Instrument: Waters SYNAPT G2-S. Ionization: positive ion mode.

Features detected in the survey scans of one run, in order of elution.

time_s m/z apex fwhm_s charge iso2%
63 199.108 2.3e3 25 - -
63 184.097 2.2e3 20 - -
63 197.006 2.0e3 16 - -
66 284.020 5.2e3 15 - -
66 252.073 4.7e3 48 - -
66 231.084 4.3e3 28 - -
66 357.103 3.1e3 20 - -
66 379.086 2.9e3 28 1 -
66 204.064 2.6e3 15 - -
66 303.070 2.2e3 15 - -
71 241.155 2.4e4 28 1 -
71 121.065 2.9e3 16 - -
74 170.093 2.7e4 16 1 -
74 245.161 1.2e4 16 - -
74 253.116 6.5e3 20 1 -
74 136.932 3.0e3 48 - -
74 142.098 2.6e3 16 - -
79 174.124 7.8e4 21 - -
79 136.040 1.1e4 16 - -
79 260.059 8.8e3 16 - -
79 326.087 6.5e3 16 - -
79 144.066 5.6e3 21 - -
79 180.103 3.0e3 16 - -
79 282.040 2.0e3 16 - -
82 153.066 8.3e4 16 1 -
82 120.081 4.5e4 16 1 -
82 276.144 2.9e4 12 - -
82 173.079 2.2e4 16 - -
82 166.085 1.3e4 20 - -
82 103.055 5.9e3 16 - -
82 343.064 4.5e3 28 - -
82 256.118 3.9e3 25 - -
82 175.048 3.5e3 16 - -
82 137.046 2.7e3 20 - -
87 182.068 1.2e4 12 - -
87 239.101 1.1e4 28 - -
87 203.082 1.0e4 12 1 -
87 166.050 6.6e3 15 - -
87 221.093 6.0e3 12 - -
87 175.087 5.9e3 15 - -
